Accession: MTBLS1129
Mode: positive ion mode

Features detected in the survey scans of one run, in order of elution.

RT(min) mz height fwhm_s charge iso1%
8.13 713.440 6.7e3 7 - -
8.14 568.374 2.1e4 3 1 29
8.14 301.075 1.1e4 12 1 22
8.14 339.286 6.8e3 3 1 20
8.14 283.261 6.3e3 4 - -
8.14 218.151 3.8e3 12 - -
8.14 380.208 2.0e4 4 1 22
8.14 339.183 1.6e4 4 1 18
8.14 742.549 1.6e4 3 1 32
8.14 741.535 1.4e4 7 - -
8.14 701.559 1.3e4 14 1 55
8.14 780.835 7.6e3 3 - -
8.14 818.596 7.5e3 6 1 28
8.14 610.419 7.1e3 3 1 28
8.14 437.197 6.4e3 3 - -
8.14 327.225 6.0e3 4 - -
8.14 465.235 5.3e3 6 - -
8.14 337.104 5.2e3 35 - -
8.14 630.446 5.1e3 3 1 45
8.14 822.529 4.6e3 8 - -
8.14 730.524 3.9e3 29 - -
8.15 783.074 2.8e4 3 1 8
8.15 752.523 2.5e4 6 1 28
8.15 625.392 2.4e4 11 1 31
8.15 413.266 2.3e4 11 1 23
8.15 876.568 2.3e4 6 1 41
8.15 836.611 2.1e4 3 1 36
8.15 816.583 1.9e4 3 1 39
8.15 790.562 1.8e4 3 1 31
8.15 361.234 1.7e4 52 1 26
8.15 666.479 1.7e4 4 1 38
8.15 854.563 1.5e4 4 1 34
8.15 824.554 1.4e4 19 - -
8.15 740.553 1.3e4 3 - -
8.15 792.583 1.3e4 3 - -
8.15 582.369 1.1e4 12 - -
8.15 764.547 1.1e4 3 1 28
8.15 848.540 9.9e3 7 - -
8.15 783.214 9.3e3 2 - -
8.15 856.576 9.1e3 3 1 31
8.15 749.512 8.4e3 6 - -
8.15 247.241 7.8e3 3 1 18
8.15 793.554 7.5e3 5 - -
8.15 378.208 7.2e3 4 1 26
8.15 858.592 7.0e3 3 - -
8.15 495.246 6.2e3 3 1 21
8.15 814.568 5.7e3 3 - -
8.15 750.535 5.6e3 28 - -
8.15 473.264 4.8e3 8 - -
8.15 681.576 1.5e4 3 1 45
8.15 359.239 7.9e3 48 - -
8.15 729.584 6.1e3 4 - -
8.15 721.471 4.3e3 3 - -
8.16 651.565 1.0e4 3 1 41
8.17 220.023 4.7e3 37 - -
8.18 158.153 4.0e3 58 - -
8.19 612.437 7.7e3 5 1 37
8.20 512.502 5.1e3 5 1 38
8.21 383.203 1.3e4 21 - -
8.21 590.452 1.2e4 4 1 27
8.21 719.626 4.5e3 5 - -
8.21 757.542 6.5e3 3 - -
8.21 472.365 5.1e3 3 - -
8.21 445.335 4.5e3 66 - -
8.22 194.153 1.8e4 115 - -
8.22 665.463 6.7e3 24 - -
8.23 199.187 9.0e3 60 - -
8.23 421.231 4.8e3 26 1 20
8.23 365.195 4.6e3 2 - -
8.23 473.300 2.2e4 3 1 23
8.23 451.315 1.3e4 3 1 26
8.23 357.137 8.2e3 76 - -
8.23 834.598 7.5e3 13 - -
8.24 494.568 1.1e4 4 1 34
8.24 494.562 9.8e3 3 1 37
8.24 354.284 7.9e3 14 - -
8.25 280.095 4.5e3 9 - -
8.25 163.098 4.3e3 34 - -
8.28 516.388 4.7e3 14 - -
8.28 380.257 3.9e3 3 - -
8.29 247.167 5.0e3 9 - -
8.29 247.163 4.6e3 3 - -
8.30 336.324 8.3e3 3 1 24
8.30 568.428 7.2e3 3 1 44
8.30 610.578 4.8e3 4 1 42
8.30 399.250 4.2e3 44 - -
8.31 236.067 6.1e3 3 - -
8.31 472.364 7.0e3 10 - -
8.32 229.139 1.1e4 22 - -
8.32 340.230 9.1e3 3 1 26
8.36 669.416 5.0e3 23 - -
8.37 236.070 7.1e3 3 - -
8.37 341.304 1.2e4 3 1 19
8.37 312.090 5.7e3 4 1 20
8.38 425.214 1.2e4 40 - -
8.39 220.023 5.3e3 12 - -
8.39 355.068 4.0e3 3 - -
8.40 685.438 5.7e3 4 - -
8.42 247.163 5.0e3 3 - -
8.43 820.612 3.8e3 4 1 43
